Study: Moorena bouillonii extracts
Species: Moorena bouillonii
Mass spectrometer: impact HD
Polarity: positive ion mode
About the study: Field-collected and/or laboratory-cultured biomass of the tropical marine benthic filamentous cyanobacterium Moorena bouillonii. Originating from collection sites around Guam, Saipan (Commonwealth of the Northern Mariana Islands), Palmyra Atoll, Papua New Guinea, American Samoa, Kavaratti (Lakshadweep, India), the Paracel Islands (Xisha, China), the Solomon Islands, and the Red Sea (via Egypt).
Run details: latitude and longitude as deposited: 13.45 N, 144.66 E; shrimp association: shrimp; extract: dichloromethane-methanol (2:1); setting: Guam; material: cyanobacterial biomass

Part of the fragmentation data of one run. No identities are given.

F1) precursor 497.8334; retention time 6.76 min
Ion m/z      Intensity
-------------------------
156.0791     100
128.0813     79
164.0850     25
446.2956     23
283.1896     22
157.0822     10
447.3006     8
129.0841     8
95.0551      7
319.1869     6

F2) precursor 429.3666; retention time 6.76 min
Ion m/z      Intensity
-------------------------
165.0690     100
191.0861     20
163.0897     17
177.0691     15
205.1041     15
429.3653     13
149.0714     12
166.0724     9
219.1195     9
137.0728     6

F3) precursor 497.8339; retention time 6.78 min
Ion m/z      Intensity
-------------------------
156.0788     100
128.0812     74
164.0842     27
446.2937     22
283.1895     21
157.0824     12
447.2971     8
129.0845     8
284.1911     6
111.0155     5

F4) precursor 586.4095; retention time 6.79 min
Ion m/z      Intensity
-------------------------
164.0841     100
558.0118     37
586.4092     31
584.4644     16
165.0898     16
237.0651     15
121.0385     14
111.0157     14
248.1158     13
276.1088     11

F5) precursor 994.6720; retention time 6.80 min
Ion m/z      Intensity
-------------------------
586.4089     100
587.4136     40
164.0849     29
276.1087     13
713.5119     9
588.4177     9
403.2117     9
840.6167     6
156.0796     6
714.5139     5

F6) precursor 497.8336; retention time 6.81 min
Ion m/z      Intensity
-------------------------
156.0793     100
128.0810     77
164.0852     34
283.1894     22
446.2951     20
111.0152     14
157.0820     11
100.0827     8
447.2986     7
109.0741     6

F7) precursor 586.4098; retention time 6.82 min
Ion m/z      Intensity
-------------------------
164.0845     100
586.4060     22
239.0588     21
237.0656     21
558.0128     19
111.0163     19
238.0649     16
344.1356     15
584.4647     13
121.0388     10

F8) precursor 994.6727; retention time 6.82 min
Ion m/z      Intensity
-------------------------
586.4088     100
587.4116     36
164.0853     30
276.1105     15
713.5103     15
344.1391     11
588.4144     10
111.0154     8
679.5056     6
403.2147     5

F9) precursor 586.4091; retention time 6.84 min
Ion m/z      Intensity
-------------------------
164.0850     100
237.0636     30
558.0166     26
344.1417     23
111.0172     17
335.2842     15
586.4012     15
238.0645     11
239.0618     11
165.0880     11

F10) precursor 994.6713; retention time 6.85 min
Ion m/z      Intensity
-------------------------
586.4091     100
587.4127     41
164.0847     29
713.5128     19
344.1393     14
588.4120     9
840.6154     9
714.5176     9
111.0168     7
224.1493     6

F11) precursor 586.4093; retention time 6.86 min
Ion m/z      Intensity
-------------------------
164.0851     100
237.0636     26
111.0164     22
586.4068     15
344.1402     14
558.0128     11
238.0648     9
335.2851     8
239.0647     5
109.0732     5

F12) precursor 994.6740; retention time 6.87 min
Ion m/z      Intensity
-------------------------
586.4096     100
587.4115     41
164.0856     23
713.5112     18
344.1391     16
588.4151     11
840.6133     8
714.5172     7
111.0153     5
335.2854     5

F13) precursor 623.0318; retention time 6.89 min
Ion m/z      Intensity
-------------------------
623.0311     100
540.0038     89
477.9850     35
558.0142     29
475.9902     22
393.9627     19
455.9825     17
415.9657     13
413.9706     12
541.0066     11

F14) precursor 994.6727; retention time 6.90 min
Ion m/z      Intensity
-------------------------
586.4105     100
587.4128     43
713.5143     24
164.0857     23
344.1398     14
714.5167     10
840.6198     9
588.4133     8
111.0165     8
403.2145     8

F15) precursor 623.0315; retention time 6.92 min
Ion m/z      Intensity
-------------------------
623.0315     100
540.0038     96
477.9852     36
558.0141     31
475.9893     21
393.9639     21
455.9825     19
413.9714     14
415.9668     13
331.9438     12

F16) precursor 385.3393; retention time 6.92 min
Ion m/z      Intensity
-------------------------
109.0363     100
97.0347      54
385.3374     42
123.0537     20
163.0899     13
121.0751     11
135.0905     9
109.0744     7
137.0692     7
241.1763     7

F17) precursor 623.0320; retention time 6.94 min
Ion m/z      Intensity
-------------------------
623.0318     100
540.0042     89
477.9857     35
558.0159     30
393.9629     22
475.9896     22
455.9827     20
413.9705     14
415.9657     13
331.9435     11

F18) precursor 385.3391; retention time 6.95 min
Ion m/z      Intensity
-------------------------
109.0366     100
97.0346      68
385.3387     50
159.0939     16
367.3306     12
95.0557      12
110.0423     12
123.0533     9
177.1426     9
163.0910     9

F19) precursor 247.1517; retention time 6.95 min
Ion m/z      Intensity
-------------------------
124.0603     100
148.0620     39
165.0921     12
125.0620     8
107.0321     7

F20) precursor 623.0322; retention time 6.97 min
Ion m/z      Intensity
-------------------------
623.0320     100
540.0044     92
477.9862     36
558.0151     32
393.9635     22
475.9900     21
455.9835     20
415.9664     14
413.9699     12
331.9445     11

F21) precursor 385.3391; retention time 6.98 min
Ion m/z      Intensity
-------------------------
109.0369     100
97.0353      50
385.3383     40
123.0546     18
367.3273     17
159.0939     11
110.0395     10
177.1059     10
95.0543      10
163.0901     8

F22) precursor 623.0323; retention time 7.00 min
Ion m/z      Intensity
-------------------------
623.0320     100
540.0041     81
477.9845     30
558.0142     26
475.9895     19
393.9637     18
455.9824     17
415.9663     12
413.9703     11
541.0069     10

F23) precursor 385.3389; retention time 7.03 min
Ion m/z      Intensity
-------------------------
109.0362     100
97.0351      60
385.3383     37
123.0542     26
93.0392      12
95.0554      12
135.0909     11
159.0967     10
161.1118     10
133.0755     9

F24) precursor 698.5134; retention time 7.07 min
Ion m/z      Intensity
-------------------------
219.1562     100
250.2009     83
121.0743     42
116.0432     31
109.0731     31
191.1607     30
201.1435     29
107.0560     27
163.1263     27
128.0827     26

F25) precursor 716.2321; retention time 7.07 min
Ion m/z      Intensity
-------------------------
355.0606     100
237.0628     94
359.0197     60
356.0602     47
299.0471     36
429.0855     36
357.0586     33
284.9975     30
225.0254     25
223.0476     25

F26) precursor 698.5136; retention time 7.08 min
Ion m/z      Intensity
-------------------------
219.1568     100
250.2015     97
121.0745     47
107.0572     33
163.1258     33
201.1455     26
191.1588     21
116.0432     21
109.0726     19
251.2042     19

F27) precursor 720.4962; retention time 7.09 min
Ion m/z      Intensity
-------------------------
358.2268     100
720.4941     83
393.1949     42
392.1900     37
237.0632     23
359.2291     20
394.1933     20
425.1862     16
395.1907     15
702.4883     15

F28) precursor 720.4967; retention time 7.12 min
Ion m/z      Intensity
-------------------------
358.2253     100
720.4965     64
393.1931     37
394.1963     25
392.1901     24
395.1941     23
359.2271     18
176.0823     13
281.1169     13
357.2165     13

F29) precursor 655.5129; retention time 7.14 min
Ion m/z      Intensity
-------------------------
207.0807     100
177.0671     73
283.1382     37
623.4830     28
515.4040     15
624.4860     14
483.3751     10
178.0723     8
453.3663     8
253.1266     8

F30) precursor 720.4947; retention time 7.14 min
Ion m/z      Intensity
-------------------------
358.2265     100
720.4937     83
392.1879     51
393.1963     51
425.1911     26
394.1889     18
395.1951     17
260.1464     17
359.2309     17
702.4841     13

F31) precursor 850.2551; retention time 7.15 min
Ion m/z      Intensity
-------------------------
355.0611     100
359.0203     40
371.0930     37
299.0515     36
429.0825     30
356.0629     23
357.0599     21
223.0463     21
360.0191     18
372.0917     14

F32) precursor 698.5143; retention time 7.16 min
Ion m/z      Intensity
-------------------------
250.2022     100
219.1572     93
109.0731     54
121.0747     51
107.0576     34
163.1264     33
191.1590     29
220.1609     25
201.1449     22
311.2817     20

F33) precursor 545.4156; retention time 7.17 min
Ion m/z      Intensity
-------------------------
191.0847     100
545.4153     14
192.0880     14
223.1160     4

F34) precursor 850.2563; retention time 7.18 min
Ion m/z      Intensity
-------------------------
355.0608     100
371.0934     37
359.0204     36
356.0617     30
299.0497     28
429.0829     22
223.0457     22
357.0582     17
284.9966     17
372.0927     12

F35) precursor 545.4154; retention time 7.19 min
Ion m/z      Intensity
-------------------------
191.0848     100
545.4175     11
192.0873     11

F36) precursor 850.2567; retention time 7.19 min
Ion m/z      Intensity
-------------------------
355.0606     100
371.0925     35
356.0615     33
299.0492     32
359.0186     31
429.0828     19
223.0465     18
357.0584     17
284.9973     16
372.0946     13

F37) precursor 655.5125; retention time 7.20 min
Ion m/z      Intensity
-------------------------
207.0804     100
177.0682     82
283.1392     35
623.4839     34
208.0845     14
624.4899     14
483.3758     12
547.4327     10
453.3665     9
515.4019     9

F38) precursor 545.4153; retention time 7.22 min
Ion m/z      Intensity
-------------------------
191.0848     100
192.0892     12
545.4162     12
223.1124     5

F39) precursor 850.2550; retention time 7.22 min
Ion m/z      Intensity
-------------------------
355.0605     100
356.0614     37
371.0932     35
359.0194     34
299.0502     33
429.0829     27
357.0605     20
223.0476     20
284.9981     19
341.0057     10

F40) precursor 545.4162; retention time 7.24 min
Ion m/z      Intensity
-------------------------
191.0847     100
192.0876     14
545.4135     10
267.1072     4

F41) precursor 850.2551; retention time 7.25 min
Ion m/z      Intensity
-------------------------
355.0596     100
371.0921     46
299.0500     33
359.0230     32
356.0622     30
223.0453     26
284.9972     20
429.0822     20
372.0910     16
357.0595     14

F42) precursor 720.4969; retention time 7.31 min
Ion m/z      Intensity
-------------------------
358.2256     100
393.1956     72
392.1917     51
425.1915     49
359.2309     42
395.1927     30
394.1930     26
720.4963     20
633.3124     19
374.2237     18

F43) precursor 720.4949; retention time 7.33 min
Ion m/z      Intensity
-------------------------
358.2257     100
393.1951     68
425.1877     42
392.1888     39
395.1941     22
394.1922     22
359.2287     19
427.1840     16
720.4997     13
410.1982     13

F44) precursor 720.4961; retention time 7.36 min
Ion m/z      Intensity
-------------------------
358.2271     100
393.1958     58
425.1876     46
392.1890     45
395.1928     27
359.2293     24
394.1930     24
281.1154     14
374.2230     14
135.0414     14

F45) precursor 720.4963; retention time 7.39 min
Ion m/z      Intensity
-------------------------
358.2265     100
393.1970     65
392.1894     54
425.1879     35
394.1923     23
359.2295     20
395.1921     18
357.2163     15
135.0409     13
410.1991     13

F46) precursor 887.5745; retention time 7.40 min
Ion m/z      Intensity
-------------------------
591.2600     100
609.2688     51
592.2606     36
608.2638     25
887.5704     19
610.2685     19
869.5624     12
549.2476     12
531.2399     11
593.2702     9

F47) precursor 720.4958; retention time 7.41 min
Ion m/z      Intensity
-------------------------
358.2272     100
393.1963     66
392.1899     31
425.1896     24
395.1949     20
357.2224     19
359.2293     16
394.1890     16
308.1633     12
427.1960     11

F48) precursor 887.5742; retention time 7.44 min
Ion m/z      Intensity
-------------------------
591.2599     100
609.2701     61
592.2625     49
608.2597     25
887.5775     24
610.2726     20
531.2398     13
559.2284     12
593.2598     11
870.5740     10

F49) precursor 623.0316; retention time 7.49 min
Ion m/z      Intensity
-------------------------
623.0326     100
540.0038     93
477.9846     40
558.0145     33
393.9633     23
475.9896     23
455.9827     17
413.9707     15
415.9662     14
331.9444     11

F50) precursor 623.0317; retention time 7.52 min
Ion m/z      Intensity
-------------------------
623.0312     100
540.0034     87
477.9854     36
558.0158     29
393.9639     22
475.9898     21
455.9835     20
413.9709     13
415.9651     12
331.9435     10

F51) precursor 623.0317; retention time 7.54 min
Ion m/z      Intensity
-------------------------
623.0317     100
540.0034     86
477.9857     35
558.0149     28
475.9892     19
455.9821     18
393.9650     17
413.9717     14
415.9655     13
331.9431     10

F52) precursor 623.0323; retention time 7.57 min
Ion m/z      Intensity
-------------------------
623.0331     100
540.0043     92
477.9857     36
558.0157     33
393.9633     22
475.9896     20
455.9837     19
413.9707     14
415.9659     13
541.0065     12

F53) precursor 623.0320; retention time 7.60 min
Ion m/z      Intensity
-------------------------
623.0323     100
540.0044     93
477.9859     38
558.0142     31
475.9887     24
393.9641     21
455.9821     20
413.9700     13
331.9437     12
415.9666     11

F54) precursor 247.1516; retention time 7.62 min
Ion m/z      Intensity
-------------------------
124.0607     100
148.0637     29
125.0628     11
107.0316     7
165.0909     6
83.0294      4

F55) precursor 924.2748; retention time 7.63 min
Ion m/z      Intensity
-------------------------
355.0614     100
371.0923     46
299.0513     38
429.0822     37
356.0619     34
359.0180     29
357.0609     21
372.0934     20
223.0473     18
284.9972     17

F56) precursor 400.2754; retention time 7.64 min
Ion m/z      Intensity
-------------------------
400.2756     100
164.0844     14
398.2740     5

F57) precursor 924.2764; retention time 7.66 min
Ion m/z      Intensity
-------------------------
355.0613     100
359.0184     39
371.0928     36
429.0828     35
356.0641     32
299.0508     29
357.0579     18
372.0949     15
223.0461     15
445.1136     14

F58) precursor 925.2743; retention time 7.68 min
Ion m/z      Intensity
-------------------------
355.0603     100
371.0933     43
359.0196     33
429.0827     32
356.0602     31
299.0486     31
223.0462     22
357.0591     17
445.1132     17
372.0946     16

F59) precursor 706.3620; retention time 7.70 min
Ion m/z      Intensity
-------------------------
706.3632     100
704.4951     17
622.3389     10
703.4987     9
311.1456     4
392.1906     4
623.3492     4
394.1894     3
355.0623     3
500.2657     3

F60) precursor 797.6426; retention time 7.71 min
Ion m/z      Intensity
-------------------------
797.6423     100
670.5363     17
276.1823     7
671.5497     6
403.2898     5
668.5643     5
263.1433     4
374.2271     4
152.0486     3
190.8825     2

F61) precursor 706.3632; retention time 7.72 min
Ion m/z      Intensity
-------------------------
706.3641     100
704.4995     14
622.3331     9
703.4852     7
196.9750     5
395.1961     4
704.5633     4
392.2009     4
431.2484     4
357.0675     3

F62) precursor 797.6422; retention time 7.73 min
Ion m/z      Intensity
-------------------------
797.6425     100
670.5363     17
671.5453     9
403.2878     6
152.0440     5
276.1807     5
374.2216     4
263.1478     3
390.2511     3
237.0951     3

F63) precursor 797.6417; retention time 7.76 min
Ion m/z      Intensity
-------------------------
797.6427     100
670.5351     15
671.5406     8
403.2879     7
276.1814     5
390.2517     5
404.2824     4
795.5242     3
672.5490     3
374.2258     3

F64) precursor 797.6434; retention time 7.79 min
Ion m/z      Intensity
-------------------------
797.6392     100
670.5394     15
671.5448     9
276.1799     8
403.2840     6
385.2771     3
390.2508     3
501.3358     3
672.5488     2

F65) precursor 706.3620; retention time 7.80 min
Ion m/z      Intensity
-------------------------
706.3636     100
622.3361     14
704.5048     7
703.4863     6
623.3447     6
703.5349     5
355.0656     4
284.9982     3
591.3895     3

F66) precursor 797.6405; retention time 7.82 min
Ion m/z      Intensity
-------------------------
797.6418     100
670.5370     13
671.5441     6
276.1789     5

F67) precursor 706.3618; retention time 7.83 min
Ion m/z      Intensity
-------------------------
706.3632     100
622.3365     10
607.3837     9
623.3430     9
495.2663     9
551.3258     8
663.4546     6
552.3294     5
703.5370     4
704.6042     4

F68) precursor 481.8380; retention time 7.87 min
Ion m/z      Intensity
-------------------------
156.0790     100
164.0855     88
128.0808     87
446.2998     22
157.0807     18
276.1104     16
283.1909     15
84.9969      13
129.0842     11
479.2217     11

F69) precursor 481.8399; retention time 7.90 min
Ion m/z      Intensity
-------------------------
156.0789     100
128.0814     83
164.0850     80
446.2957     33
283.1890     16
165.0887     12
276.1090     9
319.1911     9
84.9979      8
248.1105     7

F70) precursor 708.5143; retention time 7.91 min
Ion m/z      Intensity
-------------------------
706.3643     100
551.3295     73
607.3930     71
495.2626     68
663.4577     51
608.3928     32
552.3267     31
664.4596     29
496.2648     17
622.3368     15

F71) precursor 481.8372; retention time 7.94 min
Ion m/z      Intensity
-------------------------
156.0791     100
128.0809     98
164.0850     81
446.2960     21
283.1896     21
276.1103     12
157.0822     12
155.0412     11
165.0874     8
255.1917     8

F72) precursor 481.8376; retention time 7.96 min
Ion m/z      Intensity
-------------------------
156.0791     100
128.0814     91
164.0851     79
283.1888     22
446.2961     21
276.1105     12
157.0823     11
165.0880     10
248.1134     9
155.0415     9

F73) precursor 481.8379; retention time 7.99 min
Ion m/z      Intensity
-------------------------
156.0791     100
128.0815     77
164.0852     76
446.2972     21
283.1887     15
155.0404     11
165.0882     11
276.1112     10
157.0829     9
447.2985     9

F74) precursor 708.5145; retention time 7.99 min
Ion m/z      Intensity
-------------------------
495.2642     100
607.3891     90
551.3278     83
663.4534     67
608.3952     46
706.3617     41
552.3289     37
496.2657     31
664.4597     30
439.1958     19

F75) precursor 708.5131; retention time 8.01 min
Ion m/z      Intensity
-------------------------
495.2633     100
551.3276     90
607.3895     75
663.4528     50
706.3614     45
552.3306     39
664.4546     36
608.3959     32
496.2673     26
439.1953     11

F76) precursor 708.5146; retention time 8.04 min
Ion m/z      Intensity
-------------------------
551.3274     100
607.3918     87
495.2603     69
663.4548     58
706.3644     35
552.3300     31
608.3944     31
664.4548     27
496.2682     20
439.2013     12

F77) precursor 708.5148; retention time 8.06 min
Ion m/z      Intensity
-------------------------
495.2640     100
551.3279     88
607.3896     74
706.3627     68
663.4525     50
608.3923     36
552.3294     30
496.2671     29
664.4598     22
439.1987     20

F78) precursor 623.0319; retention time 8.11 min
Ion m/z      Intensity
-------------------------
623.0309     100
540.0046     89
477.9863     39
558.0148     25
475.9909     22
393.9631     17
455.9823     16
413.9716     13
331.9441     12
415.9673     11

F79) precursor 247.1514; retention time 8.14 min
Ion m/z      Intensity
-------------------------
124.0610     100
148.0638     26
165.0932     10
107.0321     7
125.0638     5

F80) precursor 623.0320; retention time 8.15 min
Ion m/z      Intensity
-------------------------
623.0320     100
540.0037     86
477.9862     33
558.0146     26
393.9627     23
475.9899     17
455.9830     16
331.9426     15
415.9660     13
413.9696     11

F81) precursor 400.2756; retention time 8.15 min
Ion m/z      Intensity
-------------------------
400.2772     100
213.0889     5
123.0144     5

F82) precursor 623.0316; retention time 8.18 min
Ion m/z      Intensity
-------------------------
623.0309     100
540.0033     74
477.9858     34
558.0146     29
475.9890     24
393.9626     21
455.9815     17
413.9699     13
415.9653     10
331.9432     9

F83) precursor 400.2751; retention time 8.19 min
Ion m/z      Intensity
-------------------------
400.2735     100
90.9465      5

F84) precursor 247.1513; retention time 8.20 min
Ion m/z      Intensity
-------------------------
124.0605     100
148.0634     24
165.0897     13
107.0323     10
125.0609     6

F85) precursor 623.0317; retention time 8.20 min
Ion m/z      Intensity
-------------------------
623.0331     100
540.0032     89
558.0177     27
477.9859     26
393.9641     16
455.9825     15
475.9919     15
413.9690     13
415.9673     11
541.0031     9

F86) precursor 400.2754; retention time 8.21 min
Ion m/z      Intensity
-------------------------
400.2764     100
399.3003     28
399.1973     7
399.2649     7

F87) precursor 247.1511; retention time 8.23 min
Ion m/z      Intensity
-------------------------
124.0609     100
148.0620     24
165.0921     12
125.0630     11
107.0307     9

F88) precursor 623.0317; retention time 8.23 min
Ion m/z      Intensity
-------------------------
623.0314     100
540.0026     81
477.9861     34
558.0140     30
393.9634     17
455.9831     13
475.9905     13
413.9709     11
415.9673     8
331.9410     7

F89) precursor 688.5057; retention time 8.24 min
Ion m/z      Intensity
-------------------------
688.5057     100
685.4372     31
392.1902     27
685.5131     22
686.4399     18
686.5114     18
393.1936     6
394.1900     4
234.1311     3
308.1619     3

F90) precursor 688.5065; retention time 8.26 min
Ion m/z      Intensity
-------------------------
688.5051     100
392.1902     27
685.4365     16
686.4415     9
686.5067     7
394.1867     7
685.5133     6
393.1927     5
395.1924     2
234.1305     2

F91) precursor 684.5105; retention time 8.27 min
Ion m/z      Intensity
-------------------------
392.1891     100
684.5129     75
393.1931     17
234.1306     15
308.1649     13
429.0849     11
681.5667     11
682.5677     10
359.0219     9
299.0503     9

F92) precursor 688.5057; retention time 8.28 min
Ion m/z      Intensity
-------------------------
688.5054     100
392.1894     25
685.4396     10
394.1857     7
686.4402     6
393.1928     5
685.5138     2
686.5166     2
120.0142     2
308.1651     2

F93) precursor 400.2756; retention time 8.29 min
Ion m/z      Intensity
-------------------------
400.2745     100
267.1040     5
206.0941     5
232.0732     4

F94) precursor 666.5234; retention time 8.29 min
Ion m/z      Intensity
-------------------------
250.2008     100
219.1579     89
564.4885     33
283.2484     23
114.0630     20
121.0742     19
107.0572     16
251.2022     16
128.0807     14
201.1435     14

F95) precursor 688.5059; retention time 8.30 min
Ion m/z      Intensity
-------------------------
688.5058     100
392.1891     30
685.4361     10
394.1864     8
393.1929     6
686.4420     5
120.0150     3
308.1619     2
395.1898     2
124.9945     2

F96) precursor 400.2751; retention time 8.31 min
Ion m/z      Intensity
-------------------------
400.2743     100
398.2586     8

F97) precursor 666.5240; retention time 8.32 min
Ion m/z      Intensity
-------------------------
250.2020     100
219.1568     70
251.2044     24
121.0733     21
564.4882     19
109.0726     18
163.1256     15
201.1450     15
107.0571     15
114.0646     12

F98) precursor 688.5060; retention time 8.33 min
Ion m/z      Intensity
-------------------------
688.5053     100
392.1889     28
394.1874     9
393.1914     7
685.4354     7
686.4432     3
308.1634     3
395.1909     1
356.2109     1
120.0154     1

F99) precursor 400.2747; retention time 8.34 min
Ion m/z      Intensity
-------------------------
400.2745     100
206.0961     5
90.9473      4

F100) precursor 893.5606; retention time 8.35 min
Ion m/z      Intensity
-------------------------
539.2386     100
540.2399     36
893.5583     26
615.2604     22
616.2618     12
541.2439     9
583.2291     5
688.5010     4

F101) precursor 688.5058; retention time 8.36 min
Ion m/z      Intensity
-------------------------
688.5060     100
392.1891     27
394.1864     8
393.1929     5
685.4395     3
308.1634     3
120.0147     2
395.1904     2
686.4409     1

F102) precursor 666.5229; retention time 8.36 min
Ion m/z      Intensity
-------------------------
250.2018     100
219.1575     74
121.0750     23
191.1618     20
107.0568     19
163.1260     19
251.2037     17
128.0810     16
109.0736     16
142.0990     13

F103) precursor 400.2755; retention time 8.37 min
Ion m/z      Intensity
-------------------------
400.2761     100
90.9461      6
181.0636     5

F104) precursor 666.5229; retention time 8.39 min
Ion m/z      Intensity
-------------------------
250.2019     100
219.1569     70
121.0751     32
163.1254     28
107.0577     26
191.1593     25
128.0808     22
201.1456     20
114.0641     18
163.0883     15

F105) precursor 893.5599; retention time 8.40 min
Ion m/z      Intensity
-------------------------
539.2404     100
540.2432     45
893.5622     23
615.2570     20
616.2571     10
541.2447     7
584.2266     5

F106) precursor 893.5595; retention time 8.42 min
Ion m/z      Intensity
-------------------------
539.2405     100
540.2427     47
893.5631     32
615.2586     24
541.2482     7
688.5085     5
616.2521     5

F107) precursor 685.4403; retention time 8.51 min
Ion m/z      Intensity
-------------------------
392.1885     100
685.4357     67
393.1932     12
394.1848     10
682.5645     7
308.1604     6
683.6286     5
120.0160     5
124.9948     5
683.4269     5

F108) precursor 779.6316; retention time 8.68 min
Ion m/z      Intensity
-------------------------
779.6296     100
652.5306     37
403.2867     18
374.2249     17
653.5291     12
404.2895     11
276.1808     8
501.3204     8
355.0595     6
400.2826     4

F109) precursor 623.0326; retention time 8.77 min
Ion m/z      Intensity
-------------------------
623.0315     100
540.0033     98
558.0165     41
477.9863     38
393.9638     23
475.9884     18
455.9845     15
331.9444     14
415.9658     14
413.9683     13

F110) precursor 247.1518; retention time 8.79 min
Ion m/z      Intensity
-------------------------
124.0607     100
148.0632     28
107.0302     12
165.0919     7

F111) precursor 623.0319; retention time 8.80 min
Ion m/z      Intensity
-------------------------
623.0318     100
540.0037     75
558.0165     32
477.9841     27
393.9618     15
475.9896     15
455.9845     14
415.9673     13
413.9712     10
351.9503     10

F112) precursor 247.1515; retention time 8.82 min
Ion m/z      Intensity
-------------------------
124.0607     100
148.0630     20
107.0312     14
165.0920     9
189.0935     6
125.0647     5

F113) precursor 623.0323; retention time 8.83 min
Ion m/z      Intensity
-------------------------
623.0319     100
540.0049     76
477.9845     30
558.0173     28
475.9885     21
455.9823     15
393.9638     14
415.9679     11
351.9479     10
413.9703     10

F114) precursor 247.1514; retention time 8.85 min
Ion m/z      Intensity
-------------------------
124.0607     100
148.0635     29
165.0909     11
125.0620     8
107.0324     6

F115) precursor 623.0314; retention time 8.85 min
Ion m/z      Intensity
-------------------------
623.0331     100
540.0032     88
477.9859     45
558.0121     31
475.9894     23
413.9714     21
393.9640     16
455.9815     15
415.9681     14
541.0066     12

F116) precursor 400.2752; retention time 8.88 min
Ion m/z      Intensity
-------------------------
400.2754     100
90.9473      8
226.9361     4

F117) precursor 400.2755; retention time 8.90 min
Ion m/z      Intensity
-------------------------
400.2744     100
90.9468      7
158.9461     6
181.0649     4

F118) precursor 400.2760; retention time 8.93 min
Ion m/z      Intensity
-------------------------
400.2760     100
226.9351     4
